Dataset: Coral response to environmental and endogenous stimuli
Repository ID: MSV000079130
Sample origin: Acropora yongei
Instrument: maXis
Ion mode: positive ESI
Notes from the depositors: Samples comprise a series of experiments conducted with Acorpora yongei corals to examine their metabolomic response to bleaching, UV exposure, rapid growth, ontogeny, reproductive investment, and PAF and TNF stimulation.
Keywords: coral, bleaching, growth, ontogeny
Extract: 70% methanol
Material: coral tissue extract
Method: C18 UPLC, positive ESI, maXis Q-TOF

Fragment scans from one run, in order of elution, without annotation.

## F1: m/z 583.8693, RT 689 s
very strong, >60%	226.953
strong, 25-60%	158.965
medium, 5-25%	135.006, 158.999, 174.932, 175.953, 176.934, 197.076, 218.937, 241.969, 242.926, 294.933, 357.139, 383.095

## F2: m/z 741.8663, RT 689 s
very strong, >60%	226.947, 336.927
strong, 25-60%	200.952, 265.961, 362.936, 401.933, 404.920, 472.900, 566.878
medium, 5-25%	227.962, 277.140, 430.911, 431.917, 470.427

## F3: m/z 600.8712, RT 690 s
very strong, >60%	226.950
strong, 25-60%	158.963, 362.927, 430.913
medium, 5-25%	200.949, 227.944, 294.943, 329.241, 336.930, 352.915, 380.342, 498.905, 566.876, 572.955

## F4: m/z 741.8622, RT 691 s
very strong, >60%	226.953, 265.961, 336.929
strong, 25-60%	200.951, 404.916
medium, 5-25%	227.958, 268.940, 285.146, 301.214, 333.950, 362.925, 375.943, 381.306, 472.890

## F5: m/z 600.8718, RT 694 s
very strong, >60%	226.951
strong, 25-60%	200.953, 294.937, 362.927, 498.900, 566.888
medium, 5-25%	158.964, 249.151, 336.925, 391.901, 393.297, 430.914, 437.185, 598.898

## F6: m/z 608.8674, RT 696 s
very strong, >60%	200.953
strong, 25-60%	226.951
medium, 5-25%	109.101, 129.987, 134.999, 158.963, 197.976, 228.955, 302.161, 315.121, 336.928, 356.058, 381.189, 543.550

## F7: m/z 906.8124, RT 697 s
very strong, >60%	226.952, 362.928, 430.913, 498.903
strong, 25-60%	566.887
medium, 5-25%	158.965, 294.939, 336.927, 369.193, 431.919, 447.908, 499.898, 634.864, 702.861

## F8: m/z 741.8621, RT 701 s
very strong, >60%	200.952, 226.953, 336.929, 362.929
strong, 25-60%	265.962, 404.913, 430.922
medium, 5-25%	226.993, 243.933, 329.155, 373.951, 470.933, 498.903, 503.894

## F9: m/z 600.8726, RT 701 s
very strong, >60%	226.950
strong, 25-60%	158.964, 362.923
medium, 5-25%	227.960, 265.955, 294.939, 336.922, 363.923, 364.939, 388.848, 430.912, 489.365, 498.915, 598.915

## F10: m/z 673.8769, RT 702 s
very strong, >60%	265.960
strong, 25-60%	158.965, 200.951, 226.951, 336.923, 404.916
medium, 5-25%	129.982, 159.971, 196.010, 227.962, 268.944, 333.952, 337.925, 378.912

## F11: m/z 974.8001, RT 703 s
very strong, >60%	226.950, 430.915, 498.897, 566.886
strong, 25-60%	294.939, 362.923, 634.881, 702.870, 838.848
medium, 5-25%	106.952, 158.962, 568.882, 770.840, 936.768

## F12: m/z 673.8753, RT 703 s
very strong, >60%	200.953, 226.950, 265.960
strong, 25-60%	336.929, 362.921
medium, 5-25%	158.961, 197.972, 266.965, 334.928, 337.921, 401.965, 430.930, 434.892, 443.928

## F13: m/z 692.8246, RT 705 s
very strong, >60%	226.951
strong, 25-60%	216.925, 352.901, 362.921, 420.883, 430.909
medium, 5-25%	135.008, 158.970, 174.943, 265.157, 347.184, 366.901, 447.911, 502.874

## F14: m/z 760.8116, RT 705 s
very strong, >60%	226.951
strong, 25-60%	336.928, 362.920
medium, 5-25%	158.963, 159.964, 197.965, 200.947, 294.943, 337.920, 406.935, 421.886, 499.115, 540.899, 624.825

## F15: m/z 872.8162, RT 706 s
very strong, >60%	226.949
strong, 25-60%	158.964, 362.926, 430.910, 566.883
medium, 5-25%	270.972, 436.865, 498.912, 634.885, 666.828, 702.854, 770.847, 802.508, 805.487

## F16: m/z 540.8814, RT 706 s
very strong, >60%	200.951
strong, 25-60%	158.965, 226.944, 265.962
medium, 5-25%	90.978, 122.068, 129.988, 175.966, 243.942, 268.300, 270.980, 275.239, 283.290, 393.294

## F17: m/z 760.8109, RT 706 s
very strong, >60%	226.952, 352.899, 362.922
strong, 25-60%	158.963, 216.923, 353.105, 420.888, 422.890, 430.922, 472.908
medium, 5-25%	227.952, 265.965, 267.987, 336.925

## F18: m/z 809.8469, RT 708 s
very strong, >60%	150.128
strong, 25-60%	226.952
medium, 5-25%	134.094, 151.092, 200.952, 265.960, 294.941, 336.928, 362.926, 401.951, 404.911, 405.917, 469.926, 558.875

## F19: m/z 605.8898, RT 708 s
very strong, >60%	200.951, 226.949
strong, 25-60%	129.988, 265.963
medium, 5-25%	141.177, 158.962, 169.019, 197.971, 198.975, 242.927, 252.967, 268.943, 399.085, 540.358

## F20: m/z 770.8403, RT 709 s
very strong, >60%	226.951, 362.926
strong, 25-60%	294.939, 430.915
medium, 5-25%	158.962, 228.957, 431.000, 431.925, 498.904, 566.885, 610.867, 642.611
weak, <5%	472.908, 702.872

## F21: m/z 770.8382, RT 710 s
very strong, >60%	226.951, 362.926
strong, 25-60%	430.914
medium, 5-25%	158.966, 226.918, 228.966, 294.941, 498.897, 566.887, 702.843
weak, <5%	244.969, 296.957, 431.929, 685.418

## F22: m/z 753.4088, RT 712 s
very strong, >60%	685.432
strong, 25-60%	686.433
medium, 5-25%	158.966, 197.965, 226.951, 294.936, 361.240, 430.917, 548.367, 574.613, 687.438, 709.374, 710.386, 711.383

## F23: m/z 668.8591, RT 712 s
very strong, >60%	226.949
strong, 25-60%	158.962, 294.944, 362.925, 430.912
medium, 5-25%	165.012, 227.746, 227.956, 256.961, 326.873, 498.891, 566.887, 634.874, 666.401

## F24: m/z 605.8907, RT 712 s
very strong, >60%	200.950, 226.951, 265.960
strong, 25-60%	158.964, 197.979
medium, 5-25%	129.993, 233.111, 295.945, 362.937, 378.911, 385.182, 437.196, 443.311, 571.364

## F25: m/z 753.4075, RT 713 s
very strong, >60%	685.431
strong, 25-60%	226.951, 686.446, 709.377, 710.392
medium, 5-25%	158.965, 200.949, 217.115, 265.967, 267.066, 291.186, 294.210, 336.923, 388.890

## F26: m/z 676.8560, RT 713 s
very strong, >60%	226.951, 336.926, 404.920
strong, 25-60%	158.963, 265.959, 362.929
medium, 5-25%	227.946, 242.933, 310.933, 337.932, 405.921, 473.908, 540.896, 601.523

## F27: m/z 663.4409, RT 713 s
very strong, >60%	226.950
strong, 25-60%	158.965, 354.900, 495.266, 551.322
medium, 5-25%	200.951, 265.964, 285.923, 363.917, 476.868, 496.275, 607.400, 608.384, 608.430

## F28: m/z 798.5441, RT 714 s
very strong, >60%	136.112
strong, 25-60%	158.964, 226.952
medium, 5-25%	137.121, 227.958, 265.967, 294.945, 430.923, 443.958, 447.900, 540.900, 556.870, 634.869, 647.560

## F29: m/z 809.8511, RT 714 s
very strong, >60%	150.128
medium, 5-25%	135.103, 151.132, 158.964, 226.953, 265.964, 336.925, 430.917
weak, <5%	129.985, 294.946, 362.928, 401.940, 447.908, 472.909

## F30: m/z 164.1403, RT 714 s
very strong, >60%	134.097, 135.105
strong, 25-60%	149.118
medium, 5-25%	106.067, 107.083, 108.079, 118.064, 120.080, 121.087, 136.078, 136.106, 148.113, 150.123, 164.144
